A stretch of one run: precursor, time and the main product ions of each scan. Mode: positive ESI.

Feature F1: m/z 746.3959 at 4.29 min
(110.0640 6)
(129.0984 20)
(130.0468 9)
(155.0756 7)
(156.0714 5)
(159.0681 6)
(189.0802 5)
(215.1291 6)
(226.1448 6)
(746.3965 100)

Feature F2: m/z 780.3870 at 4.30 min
(129.0999 54)
(147.1099 35)
(169.1299 38)
(185.0529 38)
(187.1409 47)
(197.1242 31)
(202.0785 96)
(215.1353 28)
(314.0939 33)
(331.1170 100)

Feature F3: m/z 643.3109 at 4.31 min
(102.0536 27)
(114.0516 31)
(120.0792 25)
(129.1003 73)
(230.1454 31)
(237.1174 32)
(245.0737 35)
(250.1143 26)
(263.1333 100)
(358.1174 35)

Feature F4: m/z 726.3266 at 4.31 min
(129.1006 100)
(200.1349 20)
(209.0889 16)
(226.1143 41)
(240.1308 27)
(244.1245 24)
(294.1751 30)
(415.1549 18)
(544.1964 20)
(726.3300 26)

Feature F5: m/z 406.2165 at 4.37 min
(133.0858 10)
(134.0879 4)
(177.1102 12)
(189.0435 4)
(233.0694 4)
(277.0956 4)
(403.2068 5)
(403.7121 10)
(404.2136 5)
(406.2166 100)

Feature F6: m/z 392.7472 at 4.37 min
(102.0669 63)
(120.0807 15)
(124.0810 30)
(126.8356 13)
(133.0863 100)
(144.0783 14)
(146.0949 16)
(177.1108 54)
(331.1703 13)
(375.1902 13)

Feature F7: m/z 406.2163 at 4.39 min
(110.0701 17)
(129.0999 21)
(131.0685 21)
(133.0824 57)
(143.1114 20)
(144.0762 24)
(177.1102 17)
(187.1112 17)
(403.7168 31)
(406.2162 100)

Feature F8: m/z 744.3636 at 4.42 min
(110.0704 33)
(129.1022 100)
(244.0924 34)
(247.1096 55)
(260.0856 58)
(283.1743 90)
(331.1270 36)
(384.1501 35)
(402.1595 54)
(529.2758 52)

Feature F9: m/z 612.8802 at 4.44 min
(129.1015 24)
(169.0960 12)
(215.1020 17)
(215.1382 100)
(216.1415 13)
(240.1340 8)
(286.1749 10)
(310.1779 7)
(328.1873 10)
(585.3231 7)

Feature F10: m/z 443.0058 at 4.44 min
(129.1019 76)
(143.0810 41)
(155.0803 25)
(183.1125 30)
(185.0911 29)
(200.1381 22)
(201.1221 100)
(213.0869 61)
(226.1527 43)
(229.1177 27)

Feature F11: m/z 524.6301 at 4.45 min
(120.0802 100)
(129.1023 44)
(136.0750 25)
(143.0805 24)
(159.1132 42)
(187.1057 27)
(216.1340 32)
(233.1633 57)
(240.1335 24)
(261.1595 23)

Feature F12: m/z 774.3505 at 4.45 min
(158.0442 27)
(231.0601 43)
(273.0707 29)
(388.0967 100)
(389.1003 13)
(473.1864 29)
(501.1802 72)
(502.1830 22)
(572.2189 49)
(573.2221 19)

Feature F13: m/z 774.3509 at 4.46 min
(158.0442 36)
(203.0653 15)
(231.0608 42)
(273.0711 35)
(388.0976 100)
(389.1012 15)
(473.1864 36)
(501.1809 67)
(502.1846 19)
(572.2188 42)

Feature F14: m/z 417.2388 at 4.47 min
(131.0686 10)
(133.0859 100)
(144.0788 21)
(159.0920 10)
(166.0869 12)
(177.1106 47)
(178.1090 9)
(221.1383 15)
(285.1278 9)
(391.1944 13)

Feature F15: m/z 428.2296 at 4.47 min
(133.0854 13)
(174.0679 6)
(177.1125 20)
(197.1269 7)
(233.0749 8)
(403.7044 12)
(425.2163 12)
(425.7195 10)
(426.2184 10)
(428.2307 100)

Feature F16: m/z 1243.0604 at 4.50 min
(342.1271 100)
(455.2109 72)
(456.2102 40)
(583.2700 37)
(597.2839 64)
(696.3515 99)
(697.3646 36)
(894.8818 43)
(895.3760 70)
(1243.0601 40)

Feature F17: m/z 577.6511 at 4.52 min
(110.0690 31)
(129.1023 100)
(171.0756 55)
(173.1281 37)
(187.1041 35)
(212.1006 43)
(213.0867 56)
(219.0811 79)
(432.2446 33)
(560.3331 34)

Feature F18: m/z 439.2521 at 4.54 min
(102.0677 32)
(124.0803 16)
(131.0708 16)
(133.0858 100)
(144.0757 38)
(166.0888 22)
(177.1123 79)
(187.1438 12)
(199.0917 18)
(221.1382 14)

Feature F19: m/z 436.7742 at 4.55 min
(102.0664 26)
(124.0807 11)
(133.0861 100)
(134.0902 10)
(144.0760 24)
(146.0932 15)
(155.0988 15)
(166.0900 17)
(177.1103 97)
(221.1374 21)

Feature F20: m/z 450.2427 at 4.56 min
(120.0794 21)
(133.0841 19)
(166.0901 8)
(177.1118 13)
(189.0439 8)
(201.1233 7)
(251.0808 7)
(447.2347 13)
(447.7386 10)
(450.2421 100)

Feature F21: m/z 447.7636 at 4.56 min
(120.0818 26)
(129.1030 21)
(133.0856 82)
(144.0772 35)
(177.1108 100)
(189.0418 24)
(196.0861 36)
(221.1384 25)
(233.0664 28)
(287.1441 24)

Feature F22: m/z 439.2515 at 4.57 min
(102.0639 31)
(110.0727 36)
(118.8677 20)
(120.0791 24)
(129.1023 21)
(133.0867 100)
(159.0899 29)
(177.1116 36)
(226.1582 20)
(391.1982 25)

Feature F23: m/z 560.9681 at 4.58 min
(110.0709 22)
(129.1007 17)
(146.0601 31)
(159.0906 25)
(166.0605 32)
(188.0699 100)
(189.0724 17)
(205.0961 27)
(237.1333 53)
(350.2177 21)

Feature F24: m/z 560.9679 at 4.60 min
(110.0702 25)
(129.1019 20)
(146.0594 17)
(159.0910 18)
(166.0611 23)
(188.0703 100)
(205.0969 23)
(220.1049 19)
(237.1340 52)
(350.2165 21)

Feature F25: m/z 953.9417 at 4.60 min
(129.1034 89)
(260.0903 56)
(283.1758 97)
(347.1470 41)
(402.1582 96)
(515.2460 99)
(729.3380 43)
(860.3746 42)
(947.4329 100)
(948.4302 64)

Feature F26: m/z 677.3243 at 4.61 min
(110.0717 62)
(136.0738 46)
(159.0757 57)
(209.1023 74)
(212.1015 54)
(230.1117 43)
(308.1701 37)
(476.2014 42)
(538.2228 47)
(669.2643 100)

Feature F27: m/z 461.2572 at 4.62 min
(102.0656 16)
(124.0768 11)
(129.0993 10)
(133.0830 100)
(144.0731 27)
(166.0849 13)
(177.1085 57)
(178.1119 12)
(221.1340 20)
(375.1910 9)

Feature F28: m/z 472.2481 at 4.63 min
(131.0670 3)
(133.0834 11)
(144.0739 4)
(166.0857 5)
(177.1094 11)
(221.1339 2)
(277.0907 3)
(469.2389 7)
(469.7377 6)
(472.2476 100)

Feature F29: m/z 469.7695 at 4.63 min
(133.0837 100)
(134.0870 17)
(144.0740 48)
(155.0975 15)
(166.0856 23)
(177.1085 94)
(221.1335 36)
(233.0649 19)
(240.1064 13)
(447.2246 19)

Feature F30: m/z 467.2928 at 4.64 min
(133.0831 87)
(144.0737 44)
(155.0945 27)
(177.1091 100)
(189.0367 20)
(221.1353 21)
(233.0637 38)
(240.1082 25)
(262.1203 21)
(277.0918 20)

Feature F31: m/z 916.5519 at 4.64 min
(129.0994 19)
(133.0824 100)
(133.1072 19)
(136.0750 21)
(177.1091 64)
(186.1226 19)
(213.0827 19)
(484.2388 19)
(899.5206 33)
(916.5482 29)

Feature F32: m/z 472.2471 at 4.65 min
(93.0989 12)
(107.0476 12)
(110.0699 17)
(120.0802 23)
(129.1006 13)
(175.1017 12)
(177.1096 24)
(191.0825 24)
(202.0861 14)
(472.2454 100)

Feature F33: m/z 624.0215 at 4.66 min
(393.9624 3)
(477.9810 5)
(539.9963 13)
(558.0052 5)
(622.0190 100)

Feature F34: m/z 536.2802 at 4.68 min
(104.0526 17)
(120.0808 39)
(181.0963 13)
(206.0994 47)
(248.1593 29)
(251.1207 100)
(252.1225 15)
(279.1150 22)
(349.2067 14)
(446.2598 57)

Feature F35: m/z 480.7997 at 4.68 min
(102.0672 18)
(124.0813 15)
(133.0855 100)
(134.0909 11)
(144.0748 15)
(146.0938 13)
(155.0987 11)
(166.0883 11)
(177.1103 65)
(221.1380 18)

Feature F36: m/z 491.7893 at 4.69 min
(102.0674 20)
(133.0853 100)
(144.0768 60)
(155.0988 13)
(166.0901 24)
(177.1116 70)
(188.1033 16)
(218.0967 12)
(221.1390 24)
(240.1145 10)

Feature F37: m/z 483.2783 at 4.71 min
(102.0694 18)
(124.0799 13)
(133.0850 100)
(144.0767 20)
(146.0922 11)
(155.0988 11)
(166.0885 18)
(177.1119 90)
(178.1138 12)
(287.1437 9)

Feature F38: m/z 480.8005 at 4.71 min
(102.0675 26)
(124.0811 19)
(133.0856 100)
(134.0906 17)
(144.0767 22)
(155.0982 14)
(175.0983 12)
(177.1118 45)
(200.1323 15)
(221.1372 13)

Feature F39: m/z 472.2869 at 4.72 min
(102.0684 34)
(124.0782 26)
(127.0847 23)
(129.0999 28)
(133.0847 100)
(146.0905 23)
(155.0997 22)
(177.1101 47)
(199.1251 22)
(216.1421 22)

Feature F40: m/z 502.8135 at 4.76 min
(102.0671 18)
(111.0723 9)
(124.0793 11)
(133.0854 100)
(134.0889 7)
(144.0760 16)
(146.0936 8)
(155.0982 12)
(177.1112 46)
(221.1375 7)

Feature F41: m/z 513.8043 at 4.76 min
(102.0667 12)
(124.0786 15)
(131.0702 10)
(133.0860 100)
(144.0764 66)
(166.0887 28)
(177.1113 66)
(188.1021 18)
(221.1375 21)
(375.1982 11)

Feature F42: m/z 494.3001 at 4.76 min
(102.0679 29)
(111.0726 11)
(113.0607 7)
(120.0791 7)
(124.0800 37)
(133.0853 100)
(134.0881 9)
(146.0941 12)
(155.0964 17)
(177.1117 31)

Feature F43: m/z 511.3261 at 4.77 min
(102.0663 12)
(124.0798 15)
(133.0859 100)
(136.0740 10)
(144.0760 30)
(155.0974 16)
(166.0889 26)
(177.1115 76)
(221.1372 16)
(435.2194 9)

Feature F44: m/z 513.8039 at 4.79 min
(110.0706 22)
(129.0998 14)
(133.0866 100)
(144.0769 17)
(155.0981 13)
(166.0882 18)
(175.0967 13)
(177.1119 52)
(287.1432 15)
(435.2158 13)

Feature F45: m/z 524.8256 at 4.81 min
(102.0666 24)
(124.0799 27)
(133.0856 100)
(144.0757 28)
(146.0914 14)
(155.0978 19)
(175.0937 10)
(177.1117 80)
(199.1214 11)
(221.1366 17)

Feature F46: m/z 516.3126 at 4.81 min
(102.0674 59)
(110.0691 7)
(111.0742 8)
(120.0787 6)
(124.0795 26)
(133.0856 100)
(146.0925 20)
(155.0995 19)
(177.1116 49)
(221.1370 8)

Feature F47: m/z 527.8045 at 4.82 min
(102.0674 15)
(124.0806 8)
(133.0853 100)
(134.0883 8)
(144.0764 39)
(155.0981 8)
(166.0887 22)
(175.0956 8)
(177.1118 63)
(221.1369 21)

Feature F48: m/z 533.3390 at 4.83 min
(102.0670 13)
(124.0804 8)
(133.0857 100)
(134.0897 8)
(144.0760 45)
(155.0986 15)
(166.0891 21)
(177.1112 73)
(188.1028 10)
(221.1378 19)

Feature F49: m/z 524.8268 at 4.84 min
(102.0670 23)
(124.0798 42)
(133.0860 100)
(144.0757 17)
(146.0922 12)
(155.0990 18)
(175.0957 12)
(177.1115 84)
(178.1155 7)
(221.1381 16)

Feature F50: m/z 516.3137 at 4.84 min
(102.0670 58)
(110.0716 8)
(111.0718 7)
(124.0800 32)
(129.1018 10)
(133.0854 100)
(146.0914 14)
(155.0986 16)
(177.1120 29)
(199.1205 7)

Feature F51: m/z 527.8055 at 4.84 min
(102.0683 15)
(129.1028 18)
(133.0858 100)
(134.0889 17)
(144.0761 30)
(146.0930 10)
(155.0979 11)
(166.0870 16)
(177.1114 51)
(221.1384 10)

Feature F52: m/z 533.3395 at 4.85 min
(102.0684 25)
(124.0797 16)
(129.1024 21)
(133.0854 100)
(144.0779 57)
(155.0986 19)
(166.0891 24)
(175.0948 20)
(177.1122 72)
(199.1233 17)

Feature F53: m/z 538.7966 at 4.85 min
(110.0709 12)
(129.1015 12)
(133.0836 18)
(144.0739 11)
(166.0902 8)
(177.1121 16)
(215.0959 8)
(221.1366 14)
(535.7838 12)
(538.7960 100)

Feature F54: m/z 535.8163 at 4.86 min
(102.0666 22)
(110.0703 28)
(120.0813 26)
(124.0783 26)
(129.1015 40)
(133.0845 100)
(146.0934 32)
(173.1338 21)
(177.1130 32)
(213.0873 25)

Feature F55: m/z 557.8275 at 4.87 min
(102.0675 14)
(133.0854 100)
(134.0891 12)
(144.0760 64)
(155.0983 16)
(166.0898 42)
(177.1116 76)
(188.1029 15)
(221.1389 24)
(435.2154 12)

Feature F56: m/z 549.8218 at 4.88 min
(102.0669 16)
(124.0797 8)
(133.0857 100)
(134.0899 14)
(144.0762 34)
(166.0892 19)
(175.0954 7)
(177.1111 62)
(178.1127 9)
(221.1381 16)

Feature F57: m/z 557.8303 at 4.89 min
(102.0669 10)
(124.0802 8)
(133.0857 100)
(144.0762 48)
(146.0931 7)
(155.0976 8)
(166.0889 28)
(177.1115 62)
(188.1023 18)
(221.1374 18)

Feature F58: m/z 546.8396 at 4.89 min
(102.0671 22)
(124.0805 13)
(133.0855 100)
(144.0757 25)
(155.0985 14)
(166.0892 15)
(177.1110 68)
(178.1156 8)
(199.1224 9)
(221.1375 12)

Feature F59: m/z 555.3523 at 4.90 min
(102.0671 14)
(124.0805 10)
(133.0851 100)
(144.0759 40)
(155.0991 17)
(166.0886 37)
(177.1111 79)
(188.1017 15)
(221.1375 21)
(227.1763 11)

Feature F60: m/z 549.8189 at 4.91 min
(102.0659 16)
(120.0808 13)
(129.1013 22)
(133.0857 100)
(144.0764 73)
(166.0902 52)
(177.1115 85)
(188.1034 15)
(221.1378 13)
(287.1453 13)

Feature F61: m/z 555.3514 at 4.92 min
(120.0807 31)
(129.1021 51)
(133.0854 100)
(144.0747 25)
(159.0889 27)
(173.1275 26)
(177.1100 46)
(187.1078 28)
(199.1818 27)
(227.1729 29)

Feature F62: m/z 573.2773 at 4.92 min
(129.1010 41)
(131.0793 29)
(133.0855 48)
(144.0764 83)
(177.1122 78)
(188.1039 39)
(203.1376 41)
(212.1021 80)
(283.1388 98)
(330.1272 100)

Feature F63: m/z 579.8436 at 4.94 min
(124.0795 8)
(133.0858 100)
(134.0891 13)
(144.0763 67)
(155.0977 11)
(166.0893 38)
(177.1117 75)
(178.1148 11)
(188.1021 23)
(221.1375 28)

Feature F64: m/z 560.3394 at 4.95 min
(102.0672 35)
(111.0717 7)
(124.0803 30)
(133.0858 100)
(134.0895 9)
(146.0943 17)
(155.0993 17)
(175.0974 7)
(177.1117 47)
(221.1379 6)

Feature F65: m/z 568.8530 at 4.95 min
(102.0675 17)
(124.0805 20)
(133.0856 100)
(144.0767 19)
(146.0928 10)
(155.0981 17)
(166.0898 10)
(175.0971 7)
(177.1116 58)
(221.1377 16)

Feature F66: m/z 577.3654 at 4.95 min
(102.0664 15)
(124.0798 11)
(133.0851 100)
(134.0910 12)
(144.0762 49)
(166.0893 34)
(177.1112 69)
(178.1125 11)
(188.1035 14)
(221.1381 27)

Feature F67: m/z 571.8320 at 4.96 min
(102.0672 14)
(124.0798 21)
(131.0678 16)
(133.0856 100)
(134.0884 10)
(144.0760 61)
(166.0889 14)
(177.1115 63)
(188.1006 17)
(221.1374 11)

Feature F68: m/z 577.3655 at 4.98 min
(110.0708 55)
(129.1007 100)
(133.0845 90)
(144.0770 31)
(177.1109 71)
(183.1122 32)
(187.1069 46)
(199.1040 29)
(201.1228 56)
(351.1623 29)

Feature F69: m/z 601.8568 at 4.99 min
(124.0804 10)
(133.0859 100)
(134.0889 11)
(144.0761 51)
(155.0978 10)
(166.0898 32)
(177.1112 65)
(188.1032 11)
(221.1372 18)
(265.1628 9)

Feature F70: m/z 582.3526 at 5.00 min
(102.0676 49)
(111.0719 6)
(124.0803 27)
(129.1008 6)
(131.0678 7)
(133.0855 100)
(134.0887 8)
(146.0935 19)
(155.0981 18)
(177.1111 46)

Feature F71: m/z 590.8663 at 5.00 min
(102.0676 18)
(124.0805 9)
(133.0858 100)
(144.0762 26)
(146.0932 8)
(155.0987 17)
(166.0885 11)
(175.0963 8)
(177.1115 52)
(221.1374 14)

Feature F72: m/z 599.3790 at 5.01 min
(102.0677 12)
(124.0801 13)
(133.0859 100)
(144.0761 47)
(166.0892 32)
(177.1116 71)
(178.1166 9)
(188.1021 20)
(221.1370 17)
(265.1625 10)

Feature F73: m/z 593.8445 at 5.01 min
(102.0675 15)
(124.0810 10)
(133.0854 100)
(144.0768 28)
(146.0937 7)
(155.0987 9)
(166.0896 22)
(177.1116 52)
(188.1031 9)
(221.1373 17)

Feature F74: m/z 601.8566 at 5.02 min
(102.0667 17)
(129.1007 13)
(131.0709 13)
(133.0860 100)
(134.0889 18)
(144.0765 68)
(166.0901 41)
(177.1116 72)
(188.1020 13)
(221.1369 21)

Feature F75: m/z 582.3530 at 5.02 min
(102.0669 34)
(120.0809 20)
(124.0802 25)
(129.1024 23)
(133.0849 100)
(134.0928 15)
(136.0741 14)
(155.0987 22)
(177.1112 43)
(558.0112 16)

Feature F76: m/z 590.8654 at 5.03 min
(102.0653 34)
(120.0794 26)
(129.1026 68)
(133.0849 100)
(134.0896 29)
(144.0771 29)
(146.0919 34)
(177.1114 84)
(221.1405 27)
(284.1220 24)

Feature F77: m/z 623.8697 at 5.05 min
(133.0855 11)
(144.0767 4)
(166.0892 4)
(177.1113 8)
(477.9888 5)
(540.0049 10)
(558.0148 3)
(622.0292 100)

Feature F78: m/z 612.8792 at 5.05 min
(102.0675 13)
(124.0801 18)
(133.0856 100)
(144.0764 26)
(146.0931 11)
(155.0985 19)
(166.0892 13)
(175.0945 9)
(177.1114 67)
(221.1369 21)

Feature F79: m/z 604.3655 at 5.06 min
(102.0673 48)
(111.0719 9)
(124.0807 26)
(133.0859 100)
(134.0895 9)
(146.0933 29)
(155.0973 28)
(168.1073 11)
(177.1109 56)
(221.1395 8)

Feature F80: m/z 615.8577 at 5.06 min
(102.0668 16)
(124.0809 15)
(133.0856 100)
(144.0766 31)
(155.0981 10)
(166.0892 18)
(177.1110 59)
(178.1155 7)
(188.1024 10)
(221.1376 16)

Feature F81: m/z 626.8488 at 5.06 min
(129.1024 4)
(133.0860 21)
(144.0757 13)
(166.0898 9)
(177.1119 13)
(188.1025 5)
(221.1372 5)
(623.8385 4)
(624.0322 9)
(626.8486 100)

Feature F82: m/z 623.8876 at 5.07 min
(393.9812 4)
(478.0030 4)
(540.0202 11)
(558.0312 4)
(622.0470 100)

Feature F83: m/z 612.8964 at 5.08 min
(102.0693 17)
(110.0737 11)
(124.0854 12)
(129.1060 18)
(133.0892 100)
(134.0932 9)
(144.0811 14)
(155.1017 17)
(177.1161 67)
(199.1285 11)

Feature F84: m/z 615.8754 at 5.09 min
(102.0676 23)
(129.1052 45)
(133.0897 43)
(134.0937 26)
(159.0950 34)
(177.1187 100)
(185.1021 23)
(188.1087 28)
(213.0933 26)
(228.1514 24)

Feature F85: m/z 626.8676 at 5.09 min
(102.0705 35)
(124.0832 21)
(133.0890 100)
(146.0977 31)
(155.1036 28)
(177.1163 66)
(199.1298 17)
(221.1437 17)
(624.0479 43)
(626.8651 35)

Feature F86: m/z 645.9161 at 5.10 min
(124.0868 10)
(133.0927 100)
(144.0837 64)
(155.1057 14)
(166.0982 47)
(177.1209 90)
(188.1123 26)
(210.1261 12)
(221.1486 27)
(265.1763 9)

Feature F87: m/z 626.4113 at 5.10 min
(102.0723 34)
(124.0863 27)
(133.0927 100)
(146.1000 21)
(155.1065 23)
(168.1131 7)
(177.1207 45)
(221.1499 8)
(623.0627 42)
(624.0645 15)

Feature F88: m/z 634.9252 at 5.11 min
(102.0725 16)
(124.0866 18)
(133.0928 100)
(144.0844 24)
(146.1010 10)
(155.1067 14)
(166.0992 12)
(177.1205 54)
(199.1349 8)
(221.1489 23)

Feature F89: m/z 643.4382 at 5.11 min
(102.0723 11)
(124.0856 13)
(133.0926 100)
(144.0841 53)
(155.1059 17)
(166.0982 35)
(177.1202 80)
(188.1125 15)
(210.1266 18)
(221.1492 26)

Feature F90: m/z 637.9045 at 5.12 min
(102.0732 13)
(124.0872 12)
(133.0925 100)
(134.0949 15)
(144.0834 53)
(146.1003 14)
(166.0984 34)
(177.1211 63)
(188.1130 13)
(221.1498 29)

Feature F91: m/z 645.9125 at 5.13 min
(110.0767 18)
(124.0869 18)
(129.1071 27)
(133.0918 100)
(134.0948 18)
(144.0833 66)
(166.0970 39)
(177.1195 98)
(188.1124 30)
(221.1475 36)

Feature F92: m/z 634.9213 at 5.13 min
(102.0717 25)
(117.0957 13)
(129.1086 23)
(133.0920 100)
(134.0969 12)
(144.0845 23)
(155.1034 18)
(166.0972 13)
(177.1191 29)
(221.1485 12)

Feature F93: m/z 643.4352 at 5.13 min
(110.0763 29)
(129.1074 94)
(133.0920 93)
(144.0825 98)
(166.0979 40)
(177.1196 100)
(188.1102 35)
(221.1493 41)
(283.1881 37)
(602.0568 30)

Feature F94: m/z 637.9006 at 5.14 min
(110.0751 60)
(120.0868 57)
(129.1082 85)
(133.0910 100)
(136.0821 48)
(177.1175 94)
(189.0947 33)
(201.1324 37)
(223.1623 35)
(226.1659 56)

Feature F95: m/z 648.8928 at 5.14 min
(102.0728 30)
(124.0858 24)
(129.1077 16)
(131.0756 7)
(133.0920 100)
(134.0939 7)
(146.1004 18)
(155.1057 21)
(177.1193 53)
(648.8897 14)

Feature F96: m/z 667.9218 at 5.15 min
(102.0706 11)
(133.0910 100)
(144.0817 67)
(155.1048 12)
(166.0959 40)
(177.1179 66)
(188.1094 26)
(210.1226 11)
(221.1463 25)
(265.1733 12)

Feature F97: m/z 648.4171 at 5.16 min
(102.0713 31)
(124.0848 19)
(129.1051 9)
(131.0759 8)
(133.0907 100)
(146.0996 15)
(155.1044 25)
(177.1185 39)
(221.1476 7)
(229.1623 9)

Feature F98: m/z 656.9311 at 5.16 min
(102.0710 23)
(124.0848 20)
(133.0906 100)
(144.0827 22)
(155.1049 16)
(166.0955 20)
(175.1014 13)
(177.1181 67)
(188.1091 10)
(221.1459 23)

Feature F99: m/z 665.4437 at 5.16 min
(102.0716 15)
(133.0907 100)
(144.0818 50)
(155.1043 19)
(166.0953 45)
(177.1184 77)
(188.1087 20)
(221.1462 24)
(265.1756 12)
(622.0509 21)

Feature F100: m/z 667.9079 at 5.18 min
(124.0817 22)
(129.1051 31)
(133.0884 100)
(144.0795 57)
(166.0937 34)
(177.1138 69)
(188.1056 23)
(210.1192 23)
(221.1420 28)
(622.0393 82)

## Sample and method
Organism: Homo sapiens
Instrument: maXis
Material: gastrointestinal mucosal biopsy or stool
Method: aqueous extract, maXis
Project: Human dataset
